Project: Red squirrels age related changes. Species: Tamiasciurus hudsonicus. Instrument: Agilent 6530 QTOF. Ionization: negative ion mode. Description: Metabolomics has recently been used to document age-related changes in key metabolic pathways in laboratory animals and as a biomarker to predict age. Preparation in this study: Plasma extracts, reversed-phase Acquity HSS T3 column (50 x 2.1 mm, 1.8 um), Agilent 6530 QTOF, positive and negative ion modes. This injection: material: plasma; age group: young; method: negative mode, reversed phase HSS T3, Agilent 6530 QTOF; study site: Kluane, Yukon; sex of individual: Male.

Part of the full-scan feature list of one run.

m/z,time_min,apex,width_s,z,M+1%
870.582,25.45,2.2e3,5,-,-
792.560,25.46,5.7e3,5,-,-
626.530,25.46,2.7e3,5,1,43
860.557,25.46,2.2e3,7,-,-
848.579,25.47,4.7e3,11,1,48
949.601,25.47,1.3e3,7,1,47
651.477,25.48,7.2e3,5,1,37
661.505,25.48,7.0e3,5,1,45
992.581,25.48,2.8e3,13,1,63
986.566,25.48,1.4e3,12,1,63
818.536,25.50,3.9e3,4,1,59
942.556,25.50,3.2e3,13,1,62
914.567,25.50,2.7e3,11,1,51
612.559,25.51,4.3e3,5,1,41
602.529,25.51,2.0e3,5,1,52
868.607,25.52,7.9e3,5,1,54
874.580,25.54,4.6e3,5,1,49
796.564,25.54,3.3e3,7,1,48
864.600,25.54,1.9e3,7,1,59
804.612,25.54,1.6e3,5,1,46
887.565,25.55,2.5e3,27,-,-
936.586,25.55,1.7e3,6,-,-
814.598,25.56,3.0e3,6,1,57
794.534,25.58,4.8e3,5,1,54
916.549,25.58,1.5e3,8,1,51
834.581,25.59,5.6e3,6,1,53
174.955,25.59,4.7e3,10,-,-
836.606,25.59,3.1e3,3,1,42
859.537,25.59,2.7e3,17,-,-
862.533,25.59,1.4e3,5,1,50
164.921,25.59,1.3e3,9,-,-
912.593,25.60,8.1e3,6,1,57
165.895,25.60,2.6e3,14,-,-
980.580,25.60,2.6e3,6,1,65
930.550,25.60,2.2e3,7,1,64
902.564,25.61,2.6e3,5,1,53
153.868,25.61,1.9e3,8,-,-
756.556,25.61,1.5e3,7,1,59
970.555,25.61,1.4e3,5,1,52
121.905,25.62,2.0e3,12,-,-
974.556,25.62,1.3e3,2,-,-
119.908,25.63,5.4e3,12,-,-
131.047,25.63,1.6e3,31,-,-
348.945,25.63,1.4e3,13,-,-
136.893,25.64,2.6e3,9,-,-
207.923,25.64,1.7e3,7,-,-
155.865,25.65,1.3e3,8,-,-
908.600,25.66,4.3e3,3,1,54
710.504,25.66,2.7e3,4,1,64
898.579,25.66,1.9e3,11,1,74
927.554,25.66,1.4e3,4,1,43
164.917,25.66,1.3e3,6,-,-
348.954,25.66,1.4e3,3,-,-
968.582,25.67,3.6e3,4,1,48
85.947,25.67,1.4e3,16,-,-
820.553,25.68,3.9e3,5,1,48
829.642,25.68,3.1e3,5,-,-
962.563,25.68,1.8e3,16,-,-
509.289,25.69,2.3e3,12,-,-
171.944,25.69,1.6e3,22,-,-
661.507,25.70,1.5e3,4,1,49
103.938,25.70,1.4e3,9,-,-
102.941,25.71,1.7e3,6,-,-
852.488,25.71,1.3e3,5,1,57
990.751,25.73,4.3e3,6,1,56
904.542,25.73,1.4e3,11,-,-
918.553,25.74,4.6e3,11,1,71
714.549,25.74,1.4e3,5,1,44
812.539,25.76,2.4e3,7,1,54
883.615,25.76,1.7e3,9,-,-
794.570,25.76,1.4e3,5,1,57
828.488,25.77,2.7e3,6,1,57
885.588,25.78,1.3e3,18,1,51
902.591,25.79,2.8e3,14,-,-
796.549,25.80,5.9e3,6,1,48
884.603,25.80,2.2e3,18,-,-
844.634,25.80,1.5e3,3,-,-
986.548,25.81,1.4e3,10,1,59
164.917,25.81,1.4e3,5,-,-
890.566,25.82,3.2e3,16,1,51
845.632,25.82,2.8e3,7,-,-
969.584,25.82,2.0e3,11,-,-
923.645,25.83,3.3e3,5,1,52
958.553,25.84,1.6e3,10,1,56
102.940,25.85,2.4e3,10,-,-
847.620,25.85,1.6e3,8,-,-
830.596,25.86,2.9e3,42,1,56
173.926,25.87,6.9e3,66,-,-
778.574,25.87,1.4e3,7,1,54
363.948,25.88,1.3e3,26,-,-
804.601,25.90,1.5e3,7,-,-
776.559,25.91,1.9e3,6,1,51
164.923,25.91,1.8e3,13,-,-
339.200,25.92,2.5e3,67,1,26
543.321,25.92,1.3e3,5,-,-
817.641,25.93,8.2e3,8,1,56
568.344,25.93,5.8e3,5,1,51
885.624,25.93,2.4e3,7,1,57
870.627,25.93,1.7e3,9,-,-
431.365,25.93,1.5e3,5,1,34
524.318,25.93,1.5e3,3,1,46
558.317,25.93,1.3e3,3,1,43
807.613,25.94,1.9e3,8,1,55
627.476,25.95,3.5e3,6,1,50
786.554,25.95,2.1e3,13,1,54
700.609,25.96,1.6e3,12,1,51
690.580,25.96,2.0e3,12,-,-
916.582,25.98,3.2e3,14,1,55
102.938,25.98,2.3e3,4,-,-
945.572,25.98,1.7e3,15,1,57
988.576,25.98,1.3e3,13,-,-
201.888,25.98,1.3e3,16,-,-
861.614,25.99,1.8e3,11,-,-
203.972,26.00,2.5e3,24,-,-
99.926,26.00,1.4e3,19,-,-
696.615,26.00,1.3e3,5,1,44
848.595,26.01,6.8e3,13,1,55
994.599,26.01,3.5e3,14,1,58
944.571,26.01,2.6e3,13,-,-
686.584,26.01,1.8e3,5,1,52
918.578,26.01,1.8e3,14,-,-
984.567,26.01,1.7e3,14,-,-
782.564,26.01,1.7e3,6,1,63
173.957,26.02,4.7e3,19,-,-
820.602,26.02,1.7e3,10,1,48
882.623,26.03,3.8e3,7,1,62
192.928,26.03,2.2e3,79,-,-
207.923,26.04,2.9e3,68,1,17
348.949,26.04,1.7e3,11,-,-
102.934,26.06,2.9e3,3,-,-
102.954,26.06,2.0e3,3,-,-
348.953,26.06,1.6e3,9,-,-
787.560,26.06,1.3e3,5,-,-
352.918,26.06,1.7e3,71,1,37
221.905,26.06,1.5e3,11,-,-
843.653,26.08,3.4e3,8,1,59
255.232,26.08,1.3e3,60,-,-
209.920,26.08,1.3e3,21,-,-
362.946,26.09,3.0e3,35,-,-
946.608,26.09,1.3e3,6,-,-
851.628,26.09,1.3e3,3,1,65
861.638,26.10,1.5e3,5,-,-
428.187,26.10,1.4e3,25,-,-
819.632,26.11,1.3e3,6,-,-
770.570,26.11,1.4e3,6,-,-
914.602,26.12,2.0e3,7,-,-
755.574,26.12,1.8e3,11,-,-
828.653,26.12,1.8e3,5,1,55
670.600,26.13,5.9e3,6,1,44
818.631,26.13,2.1e3,7,-,-
778.575,26.15,2.3e3,6,1,55
842.628,26.16,2.0e3,11,-,-
465.305,26.18,3.1e3,77,-,-
102.939,26.18,3.0e3,6,-,-
138.894,26.18,1.8e3,21,-,-
754.573,26.19,3.2e3,11,-,-
164.926,26.21,1.7e3,4,-,-
717.437,26.21,1.3e3,6,1,66
663.523,26.21,5.1e3,5,1,43
792.610,26.23,2.9e3,7,1,48
816.609,26.24,1.3e3,12,-,-
704.558,26.25,1.4e3,7,1,50
784.550,26.26,1.4e3,7,-,-
844.656,26.26,2.5e3,8,1,44
164.923,26.26,1.6e3,5,-,-
728.561,26.27,4.9e3,6,1,53
138.895,26.27,1.8e3,19,-,-
884.632,26.28,2.2e3,10,-,-
915.607,26.28,1.5e3,17,-,-
836.595,26.28,1.5e3,8,1,71
173.957,26.29,3.6e3,10,-,-
796.552,26.29,1.6e3,7,1,46
846.623,26.30,6.5e3,8,1,60
101.025,26.30,2.5e3,42,-,-
782.566,26.30,2.5e3,6,1,66
182.900,26.30,1.5e3,119,-,-
858.640,26.31,2.0e3,7,1,57
885.642,26.31,1.5e3,8,1,51
402.853,26.31,1.3e3,12,-,-
742.573,26.32,1.6e3,6,1,54
348.950,26.32,1.4e3,7,-,-
289.919,26.33,2.0e3,27,-,-
303.898,26.34,1.6e3,96,-,-
135.897,26.36,1.4e3,39,-,-
132.873,26.36,1.3e3,8,-,-
284.878,26.37,1.5e3,6,-,-
230.870,26.39,1.6e3,8,-,-
200.859,26.40,2.0e3,10,-,-
201.887,26.41,1.4e3,16,-,-
101.025,26.41,2.7e3,20,-,-
859.538,26.41,1.6e3,25,-,-
812.573,26.43,1.8e3,7,-,-
716.596,26.44,1.5e3,5,1,44
102.934,26.45,3.0e3,7,-,-
102.954,26.45,2.3e3,7,-,-
808.599,26.46,1.9e3,8,1,61
221.904,26.46,1.3e3,33,-,-
886.616,26.46,2.5e3,8,-,-
138.893,26.47,1.7e3,7,-,-
917.612,26.48,2.9e3,13,1,65
